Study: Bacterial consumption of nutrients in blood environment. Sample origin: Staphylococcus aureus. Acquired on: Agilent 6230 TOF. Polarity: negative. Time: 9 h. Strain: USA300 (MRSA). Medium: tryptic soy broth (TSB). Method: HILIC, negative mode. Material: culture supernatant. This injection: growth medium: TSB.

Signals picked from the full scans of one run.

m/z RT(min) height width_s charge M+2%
415.125 11.31 1.1e4 4 - -
260.124 11.31 8.5e3 5 - -
212.019 11.31 7.4e3 13 - -
339.104 11.31 6.2e3 5 - -
283.104 11.33 4.3e4 5 - -
375.151 11.33 2.6e4 5 - -
566.278 11.33 1.6e4 4 - -
257.124 11.33 1.6e4 9 - -
695.299 11.33 1.5e4 4 - -
501.247 11.33 1.4e4 5 - -
453.209 11.35 4.6e4 5 - -
505.243 11.35 4.0e4 5 1 -
629.308 11.35 3.7e4 5 1 19
373.207 11.35 2.6e4 5 - -
396.188 11.35 2.5e4 5 - -
803.418 11.35 1.5e4 4 - -
590.335 11.35 1.1e4 5 - -
402.191 11.35 1.0e4 5 - -
359.193 11.35 7.7e3 5 - -
430.221 11.35 6.6e3 4 - -
736.384 11.35 6.1e3 4 - -
591.280 11.36 2.0e4 6 1 -
705.373 11.36 1.5e4 5 1 -
480.209 11.36 9.5e3 5 - -
546.249 11.36 8.9e3 10 - -
774.445 11.36 7.5e3 5 - -
340.196 11.36 6.5e3 5 - -
253.985 11.36 5.6e3 9 - -
418.146 11.36 5.5e3 7 - -
423.228 11.38 3.4e4 6 - -
746.355 11.38 3.1e4 7 1 20
485.226 11.38 2.4e4 6 - -
684.383 11.38 2.3e4 5 1 -
512.318 11.38 2.1e4 4 - -
553.370 11.38 1.9e4 4 - -
471.242 11.38 1.7e4 4 - -
812.432 11.38 1.4e4 7 1 -
720.356 11.38 1.3e4 6 - -
526.332 11.38 1.2e4 5 - -
224.103 11.38 1.1e4 5 - -
768.341 11.38 7.8e3 8 - -
894.467 11.38 7.6e3 4 - -
633.364 11.38 7.5e3 6 - -
798.375 11.38 6.8e3 5 - -
371.265 11.38 6.5e3 5 - -
858.491 11.38 6.2e3 4 - -
942.447 11.38 5.9e3 6 - -
1096.667 11.40 2.2e4 5 - -
748.444 11.40 2.0e4 6 - -
920.466 11.40 1.7e4 6 1 -
357.249 11.40 1.4e4 10 - -
770.426 11.40 1.1e4 5 - -
698.378 11.40 9.3e3 6 - -
923.555 11.40 8.9e3 7 - -
642.324 11.40 8.3e3 6 - -
1171.653 11.40 6.8e3 4 - -
751.386 11.40 6.1e3 5 - -
1116.560 11.40 6.0e3 4 - -
872.487 11.40 5.6e3 6 - -
1094.573 11.40 5.5e3 4 1 -
502.284 11.41 3.5e4 7 - -
676.392 11.41 2.8e4 7 1 -
640.401 11.41 1.4e4 7 1 -
331.112 11.43 4.5e4 8 1 -
695.437 11.43 3.9e4 8 1 9
520.287 11.43 3.9e4 7 - -
366.213 11.43 3.6e4 7 1 -
350.154 11.43 2.3e4 9 1 -
675.382 11.43 1.7e4 10 - -
731.414 11.43 1.5e4 8 1 49
753.394 11.43 6.8e3 8 1 -
586.319 11.43 5.7e3 10 - -
290.036 11.45 4.5e4 8 1 -
543.309 11.45 2.6e4 9 - -
222.048 11.45 2.1e4 12 1 -
219.108 11.45 1.9e4 10 - -
717.417 11.45 1.3e4 7 1 -
414.143 11.45 1.2e4 12 - -
560.298 11.45 1.2e4 7 - -
579.288 11.45 1.2e4 9 1 -
403.123 11.45 9.7e3 5 - -
231.062 11.45 8.7e3 8 - -
239.037 11.45 6.9e3 6 - -
317.143 11.45 6.6e3 7 - -
739.401 11.45 6.0e3 7 - -
584.320 11.45 5.7e3 6 - -
271.070 11.45 5.3e3 11 - -
383.191 11.46 4.6e4 10 1 36
209.079 11.46 4.5e4 10 - -
369.196 11.46 4.3e4 9 1 -
401.089 11.46 1.9e4 9 - -
437.185 11.46 1.6e4 6 - -
565.294 11.46 1.5e4 8 - -
211.077 11.46 1.4e4 11 - -
544.305 11.46 8.8e3 5 - -
302.146 11.46 7.8e3 5 - -
718.306 11.46 7.0e3 6 - -
427.161 11.46 5.3e3 5 - -
285.101 11.48 2.5e4 6 - -
645.370 11.48 2.0e4 6 - -
414.259 11.48 1.9e4 7 - -
585.314 11.48 1.7e4 10 - -
661.365 11.48 1.5e4 7 - -
323.074 11.48 9.5e3 10 - -
619.300 11.48 8.0e3 8 - -
635.318 11.48 6.8e3 11 - -
245.056 11.48 6.6e3 10 - -
445.189 11.48 6.2e3 8 - -
338.182 11.50 4.8e4 10 1 -
368.192 11.50 3.2e4 9 - -
394.157 11.50 2.6e4 8 - -
411.201 11.50 2.5e4 11 1 -
131.081 11.50 1.4e4 6 - -
293.135 11.50 1.2e4 5 - -
399.233 11.50 1.2e4 4 - -
801.371 11.50 1.1e4 7 - -
432.292 11.50 1.1e4 5 - -
519.293 11.50 1.0e4 8 - -
610.389 11.50 9.1e3 6 - -
247.129 11.50 8.3e3 5 - -
484.277 11.50 8.3e3 6 - -
662.361 11.50 8.0e3 7 - -
434.190 11.50 7.9e3 8 - -
352.196 11.51 4.2e4 5 - -
294.157 11.51 4.2e4 5 1 30
260.123 11.51 3.9e4 3 - -
429.196 11.51 3.9e4 6 - -
373.202 11.51 3.8e4 6 - -
444.246 11.51 3.7e4 4 - -
617.312 11.51 3.3e4 6 1 -
688.371 11.51 3.2e4 5 1 -
669.343 11.51 3.0e4 4 - -
283.104 11.51 2.9e4 7 - -
454.300 11.51 2.4e4 7 1 -
473.222 11.51 2.4e4 4 - -
496.274 11.51 2.1e4 4 - -
360.144 11.51 2.0e4 3 - -
503.353 11.51 1.9e4 4 - -
355.082 11.51 1.8e4 4 - -
515.315 11.51 1.7e4 6 - -
443.211 11.51 1.5e4 5 - -
510.263 11.51 1.4e4 5 - -
711.406 11.51 1.4e4 4 - -
607.294 11.51 1.3e4 8 1 -
455.223 11.51 1.3e4 6 - -
1055.606 11.51 1.1e4 5 - -
390.159 11.51 9.3e3 5 - -
470.259 11.51 9.2e3 10 - -
597.326 11.51 9.0e3 4 - -
439.212 11.51 8.8e3 10 - -
485.302 11.51 8.2e3 5 - -
362.139 11.51 7.4e3 4 - -
534.300 11.51 7.0e3 10 - -
529.313 11.51 7.0e3 14 - -
409.211 11.51 6.9e3 10 - -
516.231 11.51 6.7e3 5 - -
469.226 11.51 6.3e3 5 - -
685.414 11.51 6.2e3 4 - -
592.303 11.51 6.0e3 7 - -
537.272 11.51 5.9e3 12 - -
494.265 11.51 5.4e3 10 - -
630.358 11.51 5.4e3 4 - -
577.294 11.51 5.3e3 4 - -
511.323 11.53 4.6e4 8 - -
339.090 11.53 3.5e4 5 - -
329.217 11.53 3.2e4 7 1 -
644.343 11.53 3.1e4 4 - -
343.233 11.53 2.7e4 5 - -
460.273 11.53 2.5e4 6 - -
351.179 11.53 2.4e4 15 - -
459.206 11.53 2.3e4 7 - -
425.213 11.53 2.2e4 7 - -
463.263 11.53 2.2e4 6 - -
463.196 11.53 2.0e4 6 - -
656.380 11.53 1.7e4 7 - -
389.215 11.53 1.5e4 6 - -
367.122 11.53 1.4e4 4 - -
643.293 11.53 1.3e4 6 - -
657.385 11.53 1.3e4 6 - -
400.230 11.53 1.2e4 4 - -
583.315 11.53 1.2e4 8 - -
379.208 11.53 1.2e4 5 - -
672.364 11.53 1.1e4 8 1 -
457.225 11.53 9.7e3 4 - -
553.292 11.53 9.7e3 10 - -
512.239 11.53 8.6e3 9 - -
525.336 11.53 7.4e3 5 - -
762.413 11.53 5.8e3 6 - -
564.305 11.53 5.4e3 9 - -
757.421 11.53 5.3e3 6 - -
280.141 11.55 4.2e4 8 - -
713.403 11.55 2.2e4 5 - -
558.322 11.55 2.0e4 7 - -
612.370 11.55 1.7e4 4 - -
282.138 11.55 1.6e4 4 - -
159.980 11.55 9.7e3 7 - -
160.976 11.55 9.3e3 6 - -
263.073 11.55 8.2e3 5 - -
987.500 11.55 7.0e3 6 - -
590.380 11.55 6.8e3 4 - -
